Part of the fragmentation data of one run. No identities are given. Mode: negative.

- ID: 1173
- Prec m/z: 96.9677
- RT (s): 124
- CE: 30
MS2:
1. 78.9572 (int. 100)
2. 96.9678 (int. 19)
//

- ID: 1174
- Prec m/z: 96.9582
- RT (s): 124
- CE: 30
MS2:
1. 78.9572 (int. 100)
2. 96.9582 (int. 54)
//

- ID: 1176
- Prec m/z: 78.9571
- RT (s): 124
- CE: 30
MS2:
1. 63.9607 (int. 1)
2. 78.9572 (int. 100)
//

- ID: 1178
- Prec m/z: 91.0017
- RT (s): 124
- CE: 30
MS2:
1. 62.9955 (int. 69)
2. 65.0126 (int. 100)
//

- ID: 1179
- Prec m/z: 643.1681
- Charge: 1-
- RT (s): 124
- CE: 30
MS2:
1. 78.9572 (int. 11)
2. 96.9677 (int. 5)
3. 128.0335 (int. 18)
4. 143.0444 (int. 21)
5. 160.0060 (int. 8)
6. 179.0439 (int. 5)
7. 210.0865 (int. 7)
8. 254.0767 (int. 12)
9. 272.0875 (int. 18)
10. 288.0647 (int. 5)
11. 306.0752 (int. 100)
12. 307.0782 (int. 6)
13. 336.0542 (int. 14)
14. 417.9695 (int. 5)
//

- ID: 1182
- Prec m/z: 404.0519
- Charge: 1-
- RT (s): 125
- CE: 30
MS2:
1. 96.9582 (int. 100)
2. 128.0334 (int. 8)
3. 143.0443 (int. 3)
4. 146.0436 (int. 3)
5. 272.0873 (int. 3)
6. 306.0753 (int. 9)
7. 346.0554 (int. 2)
//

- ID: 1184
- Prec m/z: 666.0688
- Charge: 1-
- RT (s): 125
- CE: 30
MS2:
1. 170.9430 (int. 3)
2. 187.9695 (int. 4)
3. 214.9329 (int. 6)
4. 215.9408 (int. 4)
5. 228.9492 (int. 5)
6. 230.9517 (int. 13)
7. 232.9437 (int. 7)
8. 237.0193 (int. 8)
9. 271.0070 (int. 4)
10. 281.0092 (int. 3)
11. 314.9969 (int. 27)
12. 328.0574 (int. 2)
13. 358.9867 (int. 100)
14. 359.9925 (int. 22)
//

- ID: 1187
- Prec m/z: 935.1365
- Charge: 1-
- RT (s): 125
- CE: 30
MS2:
1. 78.9572 (int. 12)
2. 198.9162 (int. 9)
3. 240.9272 (int. 10)
4. 282.0371 (int. 7)
5. 300.0470 (int. 4)
6. 312.9480 (int. 6)
7. 401.9952 (int. 19)
8. 424.9749 (int. 11)
9. 444.0055 (int. 9)
10. 495.0168 (int. 5)
11. 585.0471 (int. 9)
12. 606.0709 (int. 15)
13. 628.0533 (int. 100)
14. 629.0566 (int. 12)
//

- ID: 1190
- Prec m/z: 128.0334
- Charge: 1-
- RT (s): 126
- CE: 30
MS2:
1. 82.0279 (int. 3)
2. 84.0434 (int. 1)
3. 85.0276 (int. 2)
4. 101.0224 (int. 1)
5. 128.0334 (int. 100)
//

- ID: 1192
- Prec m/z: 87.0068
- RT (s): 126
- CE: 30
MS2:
1. 56.2422 (int. 2)
2. 59.0120 (int. 6)
3. 59.9833 (int. 1)
4. 66.3564 (int. 1)
5. 70.3775 (int. 2)
6. 87.0069 (int. 100)
//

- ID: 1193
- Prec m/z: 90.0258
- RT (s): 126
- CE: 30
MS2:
1. 60.9913 (int. 2)
2. 61.9946 (int. 3)
3. 70.0148 (int. 1)
4. 72.0155 (int. 3)
5. 88.0103 (int. 2)
6. 90.0259 (int. 100)
//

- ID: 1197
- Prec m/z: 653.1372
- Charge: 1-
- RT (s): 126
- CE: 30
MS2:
1. 78.9572 (int. 53)
2. 96.9678 (int. 16)
3. 128.0334 (int. 3)
4. 134.0454 (int. 4)
5. 143.0445 (int. 4)
6. 150.9785 (int. 3)
7. 211.0001 (int. 5)
8. 254.0773 (int. 2)
9. 272.0874 (int. 3)
10. 306.0751 (int. 12)
11. 346.0545 (int. 100)
12. 347.0577 (int. 7)
//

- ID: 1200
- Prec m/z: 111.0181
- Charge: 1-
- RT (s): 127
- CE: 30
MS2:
1. 67.0284 (int. 1)
2. 68.5388 (int. 2)
3. 96.8364 (int. 1)
4. 111.0181 (int. 100)
//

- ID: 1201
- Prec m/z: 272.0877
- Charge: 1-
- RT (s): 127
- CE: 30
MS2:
1. 58.0281 (int. 5)
2. 74.0229 (int. 14)
3. 86.0229 (int. 8)
4. 99.0545 (int. 15)
5. 128.0334 (int. 51)
6. 143.0443 (int. 100)
7. 144.0483 (int. 4)
8. 145.0600 (int. 3)
9. 146.0440 (int. 7)
10. 166.0968 (int. 4)
11. 179.0445 (int. 11)
12. 210.0868 (int. 17)
13. 254.0770 (int. 9)
14. 272.0876 (int. 16)
//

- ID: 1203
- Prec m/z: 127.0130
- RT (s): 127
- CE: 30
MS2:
1. 55.9233 (int. 9)
2. 67.9189 (int. 100)
3. 82.0279 (int. 59)
4. 84.0434 (int. 20)
5. 127.0131 (int. 67)
//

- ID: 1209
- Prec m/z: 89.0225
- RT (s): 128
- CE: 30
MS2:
1. 58.0344 (int. 1)
2. 60.9913 (int. 7)
3. 71.0120 (int. 4)
4. 87.0068 (int. 1)
5. 89.0225 (int. 100)
//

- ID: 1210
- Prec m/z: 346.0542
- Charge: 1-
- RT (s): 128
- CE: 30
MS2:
1. 78.9572 (int. 100)
2. 96.9677 (int. 32)
3. 134.0454 (int. 9)
4. 150.9781 (int. 5)
5. 192.9891 (int. 2)
6. 210.9996 (int. 5)
7. 346.0544 (int. 57)
//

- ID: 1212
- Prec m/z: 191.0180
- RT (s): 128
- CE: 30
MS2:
1. 57.0328 (int. 4)
2. 85.0276 (int. 25)
3. 87.0069 (int. 36)
4. 102.9469 (int. 29)
5. 111.0069 (int. 100)
6. 112.0102 (int. 4)
7. 129.0174 (int. 7)
8. 146.9367 (int. 9)
9. 162.8914 (int. 2)
10. 173.0075 (int. 2)
11. 191.0182 (int. 19)
//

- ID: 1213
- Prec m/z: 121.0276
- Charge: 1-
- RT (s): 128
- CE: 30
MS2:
1. 61.9867 (int. 2)
2. 66.0330 (int. 2)
3. 68.0832 (int. 3)
4. 94.0279 (int. 20)
5. 108.0199 (int. 1)
6. 121.0276 (int. 100)
//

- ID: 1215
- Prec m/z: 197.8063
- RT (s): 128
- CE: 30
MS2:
1. 103.9183 (int. 9)
2. 122.8922 (int. 3)
3. 141.9106 (int. 4)
4. 160.8403 (int. 34)
5. 162.8373 (int. 90)
6. 169.9063 (int. 2)
7. 197.8064 (int. 100)
//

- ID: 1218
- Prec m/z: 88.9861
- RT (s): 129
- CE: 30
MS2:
1. 60.9913 (int. 100)
2. 71.0119 (int. 36)
3. 87.0069 (int. 43)
4. 88.9862 (int. 48)
//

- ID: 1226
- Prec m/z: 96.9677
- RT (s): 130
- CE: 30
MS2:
1. 78.9571 (int. 100)
2. 96.9677 (int. 19)
//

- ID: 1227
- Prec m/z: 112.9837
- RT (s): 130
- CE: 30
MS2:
1. 68.9939 (int. 100)
2. 69.0327 (int. 10)
3. 85.0275 (int. 6)
4. 112.9837 (int. 4)
//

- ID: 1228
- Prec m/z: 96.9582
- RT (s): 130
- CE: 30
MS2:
1. 78.9572 (int. 100)
2. 96.9582 (int. 51)
//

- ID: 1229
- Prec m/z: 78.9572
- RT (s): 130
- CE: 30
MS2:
1. 63.9606 (int. 1)
2. 78.9572 (int. 100)
//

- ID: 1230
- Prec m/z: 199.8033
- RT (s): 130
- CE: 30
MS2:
1. 88.9861 (int. 2)
2. 89.0224 (int. 2)
3. 103.9182 (int. 3)
4. 110.9680 (int. 5)
5. 162.8373 (int. 64)
6. 164.8343 (int. 57)
7. 199.8034 (int. 100)
//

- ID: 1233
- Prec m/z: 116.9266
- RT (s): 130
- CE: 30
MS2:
1. 59.0120 (int. 2)
2. 71.0483 (int. 2)
3. 72.0072 (int. 3)
4. 73.0277 (int. 52)
5. 74.0229 (int. 6)
6. 74.0309 (int. 1)
7. 99.0069 (int. 4)
8. 99.9239 (int. 13)
9. 100.9240 (int. 2)
10. 116.9266 (int. 100)
//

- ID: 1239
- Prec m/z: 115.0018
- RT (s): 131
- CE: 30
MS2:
1. 59.0120 (int. 40)
2. 70.0280 (int. 6)
3. 71.0121 (int. 100)
4. 71.0484 (int. 33)
5. 72.0071 (int. 8)
6. 72.0438 (int. 45)
7. 74.0229 (int. 73)
8. 81.9800 (int. 5)
9. 88.0385 (int. 45)
10. 97.0275 (int. 8)
11. 97.9295 (int. 10)
12. 98.0228 (int. 50)
13. 99.9239 (int. 39)
14. 115.0017 (int. 22)
//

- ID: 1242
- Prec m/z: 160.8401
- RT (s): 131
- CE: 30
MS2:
1. 59.0121 (int. 10)
2. 71.0120 (int. 5)
3. 73.0277 (int. 9)
4. 74.0228 (int. 2)
5. 83.0119 (int. 2)
6. 85.0276 (int. 11)
7. 87.0068 (int. 2)
8. 89.0224 (int. 3)
9. 103.9184 (int. 2)
10. 113.0223 (int. 2)
11. 118.0278 (int. 2)
12. 125.8711 (int. 2)
13. 131.0332 (int. 7)
14. 160.8403 (int. 100)
//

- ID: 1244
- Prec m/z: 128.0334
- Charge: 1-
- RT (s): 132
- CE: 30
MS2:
1. 82.0279 (int. 2)
2. 85.0276 (int. 3)
3. 128.0334 (int. 100)
//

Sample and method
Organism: Homo sapiens
Treatment: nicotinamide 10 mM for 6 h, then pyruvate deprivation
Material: colorectal cancer cells
Method: negative mode, HSS T3 reversed phase
Genotype: wild type (negative control shRNA)
Strain: RKO
Time: 72 h pyruvate deprivation
Title: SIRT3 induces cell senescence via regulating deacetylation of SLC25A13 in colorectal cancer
